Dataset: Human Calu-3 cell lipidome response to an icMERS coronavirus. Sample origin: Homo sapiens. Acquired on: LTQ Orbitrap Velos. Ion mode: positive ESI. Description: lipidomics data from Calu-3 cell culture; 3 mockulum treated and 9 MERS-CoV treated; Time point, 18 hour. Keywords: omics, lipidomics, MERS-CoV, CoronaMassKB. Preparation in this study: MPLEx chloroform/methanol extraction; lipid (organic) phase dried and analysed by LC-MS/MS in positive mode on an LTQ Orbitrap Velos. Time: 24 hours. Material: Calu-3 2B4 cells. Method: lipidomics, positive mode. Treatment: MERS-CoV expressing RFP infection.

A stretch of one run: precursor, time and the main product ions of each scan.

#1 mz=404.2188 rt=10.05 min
> 109.0809;8
> 165.0687;15
> 169.1160;11
> 233.1340;10
> 237.0318;11
> 269.1133;10
> 297.0580;17
> 320.1579;18
> 323.1821;8
> 328.2117;11
> 332.2431;41
> 341.2904;26
> 344.1498;14
> 349.2176;11
> 351.4149;8
> 358.2642;15
> 359.2848;12
> 362.9347;13
> 369.3453;9
> 376.4147;35
> 386.4294;100
> 387.4276;50

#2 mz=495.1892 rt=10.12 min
> 369.1633;15
> 439.1247;100

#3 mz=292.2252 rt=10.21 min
> 128.9533;1
> 139.0755;1
> 149.0958;2
> 156.1018;1
> 159.1163;1
> 163.1115;1
> 166.1224;1
> 170.1167;1
> 177.1277;1
> 179.1426;2
> 208.1414;1
> 229.1934;1
> 233.1894;1
> 247.2052;2
> 257.1891;2
> 274.2162;2
> 275.1998;11
> 292.2243;100

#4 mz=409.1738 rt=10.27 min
> 136.9884;4
> 242.1671;3
> 293.0389;4
> 295.0580;4
> 309.1228;4
> 335.2388;6
> 349.3038;10
> 351.1437;4
> 357.3919;5
> 363.2761;13
> 364.4068;10
> 373.0042;3
> 374.2174;26
> 375.3721;3
> 377.3015;3
> 381.2904;5
> 390.4408;3
> 391.3243;100
> 392.2680;43

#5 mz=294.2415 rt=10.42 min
> 121.1008;4
> 125.0961;2
> 133.1011;2
> 135.1166;3
> 137.0959;3
> 139.1117;2
> 149.1322;2
> 151.1113;2
> 161.1324;3
> 165.1273;3
> 175.1481;2
> 179.1428;5
> 193.1583;7
> 231.2096;2
> 241.1944;4
> 249.2204;5
> 259.2053;10
> 276.2321;5
> 277.2158;69
> 294.2401;100

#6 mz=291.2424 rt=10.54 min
> 123.0984;6
> 135.1359;5
> 149.0459;7
> 151.1166;11
> 156.1216;5
> 169.1812;13
> 190.1668;6
> 207.1011;15
> 209.1426;6
> 217.2609;9
> 221.1586;6
> 231.1957;15
> 233.1975;9
> 235.1250;9
> 245.2230;11
> 247.2346;7
> 249.1585;7
> 255.2679;9
> 257.1686;7
> 273.1840;100
> 274.2288;30
> 275.2553;33

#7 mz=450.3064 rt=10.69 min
> 123.0099;4
> 283.0670;3
> 294.1423;3
> 318.2903;4
> 349.3308;3
> 365.7259;5
> 387.3387;3
> 388.7894;3
> 392.2313;100
> 393.0767;7
> 394.1485;16
> 395.2393;4
> 405.2618;9
> 414.3864;4
> 415.3449;11
> 432.3331;18
> 433.3205;19
> 434.1895;4

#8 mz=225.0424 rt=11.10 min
> 81.0975;4
> 105.0407;18
> 111.1418;5
> 123.0068;6
> 137.0888;8
> 165.1681;8
> 169.1945;4
> 188.9924;6
> 207.1371;57
> 208.1599;7
> 209.0102;100
> 211.0698;12

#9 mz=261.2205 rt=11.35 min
> 121.0903;5
> 135.0235;10
> 145.0169;4
> 147.0538;5
> 149.0710;12
> 159.0526;4
> 161.0724;7
> 163.0670;16
> 173.0838;7
> 175.0593;3
> 177.1071;7
> 187.0926;6
> 233.1678;6
> 243.1694;100

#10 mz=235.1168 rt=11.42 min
> 97.0604;32
> 111.1438;3
> 113.0128;5
> 121.1421;3
> 123.0241;5
> 135.0914;15
> 137.0737;7
> 147.1343;6
> 149.0564;6
> 151.0743;7
> 161.1211;6
> 165.0614;25
> 175.1871;5
> 177.2021;3
> 179.0846;29
> 189.1965;4
> 193.1394;11
> 207.1725;5
> 217.1655;100

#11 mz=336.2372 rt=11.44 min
> 141.0693;22
> 151.0148;43
> 154.1696;10
> 154.9219;9
> 159.0796;28
> 159.8485;10
> 163.0152;100
> 175.0154;50
> 181.0259;14
> 227.0457;43
> 318.2193;16

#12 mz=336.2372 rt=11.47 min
> 130.0625;4
> 149.0461;5
> 158.9764;3
> 195.2472;8
> 225.9726;5
> 226.9951;5
> 234.0624;4
> 254.2139;11
> 255.0108;5
> 278.2097;13
> 289.3429;3
> 291.1068;32
> 299.7887;3
> 306.3432;7
> 318.2592;100
> 319.2355;18

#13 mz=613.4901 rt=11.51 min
> 221.1757;12
> 279.1383;12
> 318.2498;100
> 341.0322;14
> 356.0290;60
> 357.1803;70
> 358.1732;24
> 359.1180;14
> 413.3027;16
> 454.3296;14
> 461.1790;15
> 515.3480;13
> 523.5073;12
> 554.4018;28
> 555.0862;15
> 568.4084;47
> 577.4464;14
> 581.2251;11
> 586.4977;27
> 595.4012;62
> 596.4254;79
> 604.8958;12

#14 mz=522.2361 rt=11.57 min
> 227.1958;6
> 335.2615;7
> 401.8812;6
> 410.3452;12
> 437.2107;11
> 438.2274;9
> 448.6886;8
> 449.3017;58
> 449.9847;8
> 458.0052;6
> 461.0929;9
> 462.3878;18
> 464.4348;18
> 466.2641;25
> 467.3644;55
> 477.3249;14
> 478.3673;16
> 495.3328;7
> 503.3872;6
> 504.4043;100
> 505.3768;45
> 513.7474;14

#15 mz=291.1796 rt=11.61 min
> 151.0911;9
> 163.1495;4
> 169.1221;15
> 177.1621;4
> 179.0309;22
> 189.1714;4
> 193.1750;5
> 203.1778;4
> 217.1964;3
> 221.1942;3
> 233.2003;4
> 235.0747;100
> 249.2795;23
> 255.2242;5
> 259.3001;6
> 273.2138;46
> 274.2373;11

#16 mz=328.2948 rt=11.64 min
> 94.8786;5
> 95.0253;5
> 95.9285;6
> 98.9838;27
> 109.1001;6
> 136.8837;6
> 175.8676;5
> 185.1060;5
> 224.8927;6
> 226.8860;28
> 256.7580;5
> 292.2240;100
> 326.2043;12

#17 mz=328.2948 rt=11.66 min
> 147.1421;4
> 174.8594;7
> 197.1554;4
> 207.2206;4
> 208.1292;6
> 209.0460;27
> 228.2906;8
> 251.1117;19
> 253.0484;29
> 255.2819;3
> 270.2928;3
> 271.2238;6
> 272.2106;4
> 283.3088;12
> 286.2049;4
> 292.2134;100
> 293.1338;13
> 310.2542;44
> 311.2989;36

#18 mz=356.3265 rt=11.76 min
> 125.0508;12
> 166.0819;13
> 170.1214;16
> 189.0929;12
> 250.1484;9
> 251.0071;9
> 253.2134;18
> 268.0215;17
> 293.3454;10
> 294.2503;18
> 295.1812;11
> 297.2224;10
> 300.1579;23
> 310.6623;19
> 314.9338;14
> 318.2347;27
> 320.3119;14
> 321.2275;25
> 324.3448;12
> 338.3741;100
> 339.3276;51
> 348.2940;10

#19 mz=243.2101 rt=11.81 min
> 119.0923;6
> 121.0497;18
> 123.1093;5
> 130.9671;28
> 133.0699;8
> 135.1318;15
> 145.0508;33
> 147.0783;29
> 149.1599;10
> 159.0797;51
> 161.1045;41
> 163.2055;7
> 166.1163;5
> 173.1270;100
> 175.1440;19
> 183.1642;5
> 184.2029;13
> 187.1058;81
> 201.0961;40
> 215.2447;25
> 225.1527;18
> 226.2327;9

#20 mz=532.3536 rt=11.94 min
> 319.1090;4
> 375.1713;100
> 431.2335;86
> 487.2963;32
> 532.3543;6

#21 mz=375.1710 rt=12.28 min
> 263.0463;25
> 319.1087;100
> 375.1715;100

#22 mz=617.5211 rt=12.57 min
> 253.0958;9
> 320.2090;10
> 358.4325;9
> 360.9337;12
> 364.7443;10
> 389.4303;10
> 438.2951;11
> 460.3507;9
> 532.4299;46
> 533.3718;26
> 534.5250;12
> 545.4579;31
> 554.5511;11
> 559.4037;29
> 574.1021;15
> 575.5250;9
> 582.3472;15
> 586.0884;12
> 599.3760;41
> 600.4340;59
> 601.4858;100
> 608.6973;26

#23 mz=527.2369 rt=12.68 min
> 207.0265;30
> 219.0093;18
> 223.2189;17
> 248.0945;17
> 294.3533;20
> 307.3473;17
> 320.3567;14
> 343.2784;16
> 383.3000;16
> 388.4344;18
> 436.4425;14
> 467.2809;20
> 469.3867;100
> 471.2286;36
> 473.4808;37
> 476.4511;37
> 481.0349;90
> 483.3367;61
> 491.7461;20
> 501.2769;30
> 509.3652;68
> 510.2303;93

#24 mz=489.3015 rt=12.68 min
> 319.1067;7
> 320.1116;26
> 321.1147;21
> 375.1711;11
> 376.1745;66
> 377.1774;100
> 433.2410;8

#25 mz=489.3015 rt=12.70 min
> 376.1958;7
> 377.2226;12
> 432.2972;31
> 433.2190;100

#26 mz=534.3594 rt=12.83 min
> 320.1116;6
> 321.1141;5
> 375.1711;15
> 376.1743;71
> 377.1771;100
> 432.2364;31
> 433.2395;67
> 489.3023;20

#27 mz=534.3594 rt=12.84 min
> 432.2469;8
> 433.2563;16
> 488.3561;20
> 489.3507;100

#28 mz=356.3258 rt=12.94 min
> 151.0888;7
> 170.1891;6
> 171.1404;5
> 226.1960;5
> 233.2094;39
> 234.1996;83
> 235.2529;15
> 259.7874;5
> 268.0236;12
> 273.1882;7
> 283.2464;9
> 296.2650;20
> 299.3215;10
> 311.3493;9
> 313.1748;5
> 318.3136;100
> 319.1791;9
> 320.3910;19
> 321.2510;5
> 338.3786;79
> 339.3556;35
> 341.3051;8

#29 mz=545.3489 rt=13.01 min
> 181.1113;24
> 184.0866;20
> 268.1838;32
> 275.9342;10
> 334.1891;21
> 342.2598;30
> 343.4042;43
> 413.3475;34
> 421.3187;46
> 431.2711;34
> 433.1179;18
> 456.4736;17
> 458.5275;11
> 482.4943;32
> 488.2869;21
> 500.4673;58
> 501.8970;17
> 513.4003;57
> 518.0155;35
> 519.9794;19
> 528.3625;100

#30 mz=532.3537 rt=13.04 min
> 375.1711;48
> 376.1744;96
> 431.2337;25
> 432.2366;100
> 488.2993;39

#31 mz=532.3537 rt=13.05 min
> 431.2990;7
> 432.3262;20
> 487.3938;19
> 488.3707;100

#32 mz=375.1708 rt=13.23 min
> 263.0464;46
> 319.1088;100
> 375.1716;58

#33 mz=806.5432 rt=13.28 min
> 258.7521;6
> 287.9524;5
> 287.9676;5
> 320.2555;53
> 379.2920;6
> 469.5081;6
> 509.2782;100
> 528.9058;8
> 538.7489;6
> 672.9745;6
> 719.4616;12
> 725.8957;6

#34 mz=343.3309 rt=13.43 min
> 100.0105;7
> 193.9338;7
> 196.8049;8
> 307.7886;6
> 307.8089;7
> 341.2246;100

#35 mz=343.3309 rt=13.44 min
> 239.0437;3
> 243.2375;8
> 280.2707;100
> 283.2260;4
> 287.1476;4
> 299.2785;4
> 325.3524;18
> 326.3302;11

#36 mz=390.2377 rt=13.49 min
> 223.0445;4
> 306.1545;100
> 307.1261;19
> 362.2202;6

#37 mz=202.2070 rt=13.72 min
> 80.8703;15
> 89.0887;11
> 98.9478;13
> 103.0170;5
> 114.0381;8
> 115.0084;15
> 119.1414;12
> 121.0954;12
> 129.0689;8
> 133.1039;8
> 146.0597;19
> 147.1940;11
> 150.1752;14
> 161.0177;9
> 161.8881;14
> 165.9952;13
> 167.0353;7
> 173.1015;14
> 174.1473;6
> 175.1943;35
> 184.1334;100
> 185.1425;70

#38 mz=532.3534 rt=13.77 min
> 319.1087;5
> 375.1714;100
> 431.2336;84
> 487.2963;31
> 532.3552;6

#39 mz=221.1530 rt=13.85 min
> 81.0752;13
> 95.0784;31
> 99.0579;10
> 109.0725;17
> 123.1417;22
> 135.1032;5
> 137.1760;24
> 139.0294;4
> 143.0628;6
> 147.0252;12
> 149.1609;4
> 151.1615;22
> 161.1368;28
> 163.1759;11
> 165.1284;23
> 166.0062;5
> 175.1520;6
> 177.1220;9
> 179.2157;7
> 193.1388;6
> 203.1932;100
> 204.1737;15

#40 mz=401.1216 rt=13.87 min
> 163.0910;4
> 197.0992;4
> 199.1483;8
> 200.2143;6
> 201.1799;27
> 275.2929;4
> 299.2244;25
> 300.2637;72
> 301.1902;100
> 305.2800;4
> 311.3087;3
> 312.3386;4
> 329.2797;21
> 341.2999;3
> 343.3408;14
> 344.0833;6
> 355.4103;10
> 365.4478;9
> 383.2835;57
> 384.3648;15
> 393.0159;6

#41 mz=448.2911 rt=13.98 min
> 300.9461;6
> 308.2329;4
> 390.2481;100
> 404.3605;11
> 430.2430;6
> 431.2205;8
> 432.1516;6

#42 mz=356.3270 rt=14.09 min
> 128.9523;35
> 149.0600;32
> 183.8044;26
> 211.8032;22
> 255.2976;24
> 286.0082;62
> 287.0068;54
> 320.2551;100

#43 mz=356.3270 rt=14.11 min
> 103.1124;9
> 149.0454;8
> 177.1443;8
> 232.1209;10
> 233.2086;10
> 251.1905;9
> 255.1277;10
> 267.0443;16
> 268.1261;10
> 284.2663;23
> 286.0572;10
> 287.1715;10
> 288.2310;13
> 298.2497;13
> 299.1773;12
> 300.2925;10
> 310.1956;9
> 313.2946;24
> 315.2104;13
> 320.2983;83
> 338.2538;100
> 339.2647;37

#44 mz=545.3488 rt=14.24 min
> 123.0187;14
> 239.1732;19
> 248.2760;14
> 266.1501;22
> 387.3833;16
> 401.0879;19
> 413.3937;25
> 427.7059;18
> 441.3883;27
> 457.2098;20
> 460.4272;23
> 471.3043;27
> 484.3885;54
> 485.4074;51
> 487.4822;41
> 488.1936;20
> 501.1112;27
> 503.2783;25
> 512.3323;16
> 527.2902;100
> 528.4468;97
> 543.3138;14

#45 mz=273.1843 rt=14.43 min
> 203.1102;5
> 217.1006;10
> 241.1982;3
> 245.2996;8
> 255.1888;100
> 256.1771;12

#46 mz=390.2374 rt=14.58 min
> 223.0777;4
> 306.1870;100
> 307.1460;18
> 362.2373;5

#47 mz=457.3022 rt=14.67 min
> 207.1715;8
> 232.2455;15
> 233.2517;8
> 253.2165;12
> 323.2342;6
> 330.8652;10
> 335.1599;11
> 337.2853;26
> 351.3683;8
> 372.1634;24
> 373.3272;11
> 375.1598;7
> 391.0780;10
> 397.3148;33
> 398.7710;17
> 399.4362;53
> 411.4346;14
> 412.4166;14
> 425.3282;11
> 439.5228;100
> 440.4305;20
> 455.0296;6

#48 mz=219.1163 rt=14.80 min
> 91.0704;100
> 123.1622;5
> 137.1607;3
> 141.0318;49
> 145.1472;6
> 149.1733;18
> 161.2043;7
> 163.1876;14
> 164.1998;3
> 177.1325;12
> 178.1346;10
> 201.1747;32

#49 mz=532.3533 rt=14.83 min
> 319.1077;4
> 375.1711;100
> 431.2332;87
> 487.2959;31
> 532.3542;6

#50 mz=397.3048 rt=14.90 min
> 149.1525;13
> 208.1845;8
> 219.2545;8
> 255.2048;11
> 267.2931;17
> 281.3005;11
> 285.2017;12
> 295.1004;9
> 297.1579;14
> 298.3028;13
> 307.2601;10
> 309.3471;23
> 323.2849;11
> 337.2781;49
> 339.3701;21
> 341.2750;17
> 351.3777;30
> 354.8134;12
> 361.3387;13
> 369.4120;24
> 379.3702;100
> 389.3804;14

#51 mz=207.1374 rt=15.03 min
> 57.0237;30
> 83.0962;5
> 85.0404;15
> 91.0817;23
> 101.1187;11
> 123.1579;18
> 129.0894;60
> 133.1435;7
> 135.0561;5
> 137.0192;27
> 149.0899;19
> 151.0482;14
> 161.1001;20
> 163.1410;27
> 165.1814;21
> 179.2161;23
> 189.2149;100
> 190.2006;7

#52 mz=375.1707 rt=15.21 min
> 263.0461;27
> 319.1084;100
> 375.1711;99

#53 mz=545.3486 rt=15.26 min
> 159.1987;8
> 163.1059;6
> 184.0623;58
> 185.0803;14
> 196.9757;9
> 266.1461;7
> 281.0666;6
> 369.3132;8
> 419.3922;6
> 443.0443;8
> 460.9969;8
> 463.0945;11
> 482.3820;7
> 485.2080;22
> 486.3514;34
> 501.1968;9
> 503.4726;7
> 508.9800;12
> 526.4689;7
> 527.5199;100
> 528.4581;53
> 533.7107;9

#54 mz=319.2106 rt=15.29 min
> 263.0462;100

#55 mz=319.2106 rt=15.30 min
> 197.0903;8
> 207.0531;4
> 263.0033;100
> 264.0874;9
> 301.2007;6
> 319.2145;26

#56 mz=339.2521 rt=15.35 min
> 149.0720;5
> 151.1408;5
> 217.1074;100
> 285.2801;3
> 293.2640;5
> 303.3503;8
> 321.3087;65

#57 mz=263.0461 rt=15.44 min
> 80.9955;3
> 95.0771;6
> 109.0856;5
> 121.0665;4
> 123.0571;6
> 135.0519;7
> 141.0526;4
> 147.1345;4
> 149.0640;8
> 151.0567;3
> 161.1526;3
> 163.1236;6
> 165.1405;7
> 175.0749;5
> 177.1322;3
> 179.1787;5
> 189.1818;6
> 203.2231;4
> 207.2023;3
> 245.1950;100

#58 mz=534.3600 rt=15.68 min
> 320.1104;4
> 321.1160;4
> 375.1709;15
> 376.1743;78
> 377.1773;100
> 432.2357;29
> 433.2396;75
> 489.3022;24

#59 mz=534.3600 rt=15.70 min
> 432.2804;10
> 433.2755;18
> 488.4468;36
> 489.3197;100

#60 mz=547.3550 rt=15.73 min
> 487.3820;100
> 488.3487;7
> 529.4134;6
> 530.4735;31
